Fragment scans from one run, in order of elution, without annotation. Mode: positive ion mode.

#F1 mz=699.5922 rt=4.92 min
682.775;0.23 681.780;1.00
680.818;0.25 679.817;0.82
665.085;0.02 664.752;0.02
663.851;0.02 662.853;0.03
661.722;0.02 646.823;0.02

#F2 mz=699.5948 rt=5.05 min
683.193;0.16 682.738;0.22
682.178;0.27 681.792;1.00
681.018;0.19 680.796;0.33
680.206;0.27 679.812;0.96
652.938;0.14 416.058;0.33

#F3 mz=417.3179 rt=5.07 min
400.105;0.32 399.155;0.61
388.082;0.42 387.121;1.00
356.061;0.68 236.028;0.84
235.076;0.46 233.021;0.34
224.891;0.62 167.111;0.61

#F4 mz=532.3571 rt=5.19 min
516.091;0.64 515.015;0.95
514.142;1.00 513.820;0.39
513.085;0.86 503.239;0.70
487.068;0.60 472.182;0.40
459.168;0.53 441.183;0.53

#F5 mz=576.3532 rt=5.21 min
560.015;0.50 559.133;0.92
558.039;0.64 557.142;0.42
540.964;0.24 532.002;0.36
531.166;0.42 529.892;0.25
503.206;1.00 205.001;0.25

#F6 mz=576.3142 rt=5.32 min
560.133;0.38 559.106;1.00
558.015;0.76 557.159;0.62
545.102;0.15 531.055;0.17
530.009;0.15 529.132;0.16
465.096;0.20 301.180;0.17

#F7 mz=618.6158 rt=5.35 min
602.086;0.86 601.212;0.44
601.031;0.82 600.029;1.00
599.071;0.87 488.097;0.75
481.127;0.95 463.114;0.40
357.151;0.37 272.110;0.39

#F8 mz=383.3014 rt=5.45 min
367.186;0.09 366.173;0.24
365.089;1.00 310.087;0.17
309.039;0.84 301.092;0.46
281.048;0.17 263.053;0.10
254.117;0.10 253.013;0.82

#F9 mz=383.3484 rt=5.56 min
366.097;0.24 365.094;1.00
310.081;0.11 309.054;0.81
301.091;0.25 283.105;0.12
281.080;0.12 263.059;0.10
254.048;0.11 253.078;0.64

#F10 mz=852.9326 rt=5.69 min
850.486;0.04 709.422;0.05
708.453;0.36 707.986;0.04
707.444;1.00 706.392;0.98
399.346;0.14 398.371;0.32

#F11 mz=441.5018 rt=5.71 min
425.173;0.76 424.185;0.73
423.220;0.94 422.992;0.39
422.085;1.00 419.683;0.30
410.187;0.32 406.181;0.33
355.063;0.39 278.102;0.34

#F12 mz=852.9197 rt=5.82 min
850.457;0.29 835.126;0.37
833.078;0.27 806.042;0.25
708.507;0.38 707.384;1.00
706.370;0.70 412.167;0.26
399.368;0.23 398.298;0.28

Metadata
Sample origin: Fungi
Mass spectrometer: amaZon X
Preparation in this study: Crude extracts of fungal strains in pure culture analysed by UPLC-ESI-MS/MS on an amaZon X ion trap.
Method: UPLC-ESI-MS/MS, amaZon X
Material: crude extract of pure fungal culture
Setting: root endosphere isolate
Data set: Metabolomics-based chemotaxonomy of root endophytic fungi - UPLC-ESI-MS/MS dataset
